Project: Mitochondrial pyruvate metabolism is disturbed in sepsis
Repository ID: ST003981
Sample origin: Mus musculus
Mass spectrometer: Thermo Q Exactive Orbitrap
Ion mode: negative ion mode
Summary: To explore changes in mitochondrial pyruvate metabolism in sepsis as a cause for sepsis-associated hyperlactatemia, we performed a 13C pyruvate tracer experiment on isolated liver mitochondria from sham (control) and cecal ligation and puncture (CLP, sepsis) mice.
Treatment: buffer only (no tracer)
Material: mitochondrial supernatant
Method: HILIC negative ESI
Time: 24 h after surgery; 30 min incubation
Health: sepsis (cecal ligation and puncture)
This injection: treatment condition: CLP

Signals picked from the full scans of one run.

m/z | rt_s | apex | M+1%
705.409 | 1787 | 3.0e5 | -
305.211 | 1787 | 4.6e5 | -
139.076 | 1788 | 2.1e6 | -
389.256 | 1788 | 1.8e6 | 17
437.106 | 1788 | 6.0e5 | -
192.139 | 1788 | 6.0e5 | -
393.293 | 1789 | 4.0e5 | -
213.197 | 1789 | 5.0e5 | -
418.306 | 1789 | 4.5e5 | -
301.058 | 1789 | 3.8e5 | -
206.163 | 1789 | 3.1e5 | -
320.258 | 1789 | 3.0e5 | -
422.337 | 1790 | 4.7e5 | -
444.343 | 1790 | 3.9e5 | -
346.248 | 1791 | 1.3e6 | -
269.222 | 1791 | 3.5e5 | -
482.359 | 1791 | 4.4e5 | -
330.227 | 1792 | 1.1e6 | -
399.285 | 1792 | 1.0e6 | 26
372.274 | 1792 | 3.5e5 | -
476.385 | 1792 | 3.4e5 | -
320.198 | 1793 | 7.1e5 | -
404.279 | 1793 | 3.2e5 | -
453.332 | 1793 | 1.8e6 | 30
297.242 | 1793 | 1.3e6 | 19
414.285 | 1793 | 9.0e5 | -
269.211 | 1793 | 8.7e5 | -
213.074 | 1793 | 4.1e5 | -
401.129 | 1794 | 1.8e6 | 18
407.290 | 1794 | 6.7e5 | -
429.332 | 1794 | 5.2e5 | -
376.261 | 1794 | 4.3e5 | -
478.328 | 1794 | 3.2e5 | -
461.151 | 1794 | 3.6e6 | 18
415.259 | 1795 | 5.0e5 | -
426.321 | 1795 | 3.4e5 | -
354.282 | 1795 | 3.0e5 | -
347.268 | 1795 | 4.9e5 | -
227.212 | 1796 | 6.8e5 | -
437.337 | 1796 | 3.7e5 | -
393.293 | 1796 | 3.1e5 | -
296.221 | 1797 | 2.9e6 | 18
463.147 | 1797 | 4.8e5 | -
293.186 | 1797 | 3.6e5 | -
397.306 | 1797 | 1.9e6 | -
213.074 | 1797 | 4.7e5 | -
335.268 | 1797 | 3.1e5 | -
433.306 | 1798 | 2.0e6 | 27
485.359 | 1798 | 1.3e6 | 26
407.326 | 1798 | 9.8e5 | -
402.285 | 1798 | 4.4e5 | -
511.375 | 1798 | 3.4e5 | -
492.380 | 1799 | 4.2e5 | -
468.352 | 1799 | 4.5e5 | -
212.080 | 1799 | 3.8e5 | -
337.203 | 1800 | 5.6e6 | 17
361.247 | 1800 | 4.7e5 | -
297.253 | 1801 | 7.1e5 | -
398.309 | 1801 | 4.3e5 | -
393.292 | 1801 | 3.3e5 | -
184.134 | 1801 | 2.9e5 | -
467.348 | 1801 | 1.5e6 | -
212.080 | 1801 | 3.4e5 | -
299.258 | 1802 | 1.2e6 | -
550.458 | 1802 | 8.8e5 | 41
213.074 | 1802 | 4.4e5 | -
475.353 | 1802 | 3.8e5 | -
294.206 | 1802 | 3.2e5 | -
212.070 | 1802 | 4.5e5 | -
225.185 | 1802 | 4.4e5 | -
403.295 | 1802 | 3.6e5 | -
387.285 | 1803 | 3.1e5 | -
342.263 | 1804 | 1.3e6 | 20
483.343 | 1804 | 1.1e6 | 30
424.305 | 1804 | 5.3e5 | -
271.227 | 1804 | 3.0e6 | 17
213.074 | 1804 | 3.7e5 | -
99.009 | 1805 | 6.7e5 | -
334.284 | 1805 | 4.5e5 | -
212.080 | 1805 | 3.9e5 | -
356.234 | 1805 | 3.8e5 | -
393.292 | 1805 | 3.3e5 | -
376.269 | 1805 | 1.9e6 | -
284.222 | 1806 | 1.1e7 | 16
380.279 | 1806 | 5.6e6 | 23
505.301 | 1806 | 1.1e6 | -
377.271 | 1806 | 9.0e5 | -
531.317 | 1806 | 5.3e5 | -
500.370 | 1806 | 3.8e5 | -
399.358 | 1806 | 3.2e5 | -
340.201 | 1807 | 1.2e6 | -
326.268 | 1807 | 4.2e5 | -
385.342 | 1808 | 5.4e5 | -
320.258 | 1808 | 4.5e5 | -
470.396 | 1808 | 3.5e5 | -
435.322 | 1808 | 3.3e5 | -
542.453 | 1808 | 6.7e5 | -
269.186 | 1808 | 5.2e5 | -
449.337 | 1808 | 4.3e5 | -
512.443 | 1809 | 4.7e5 | -
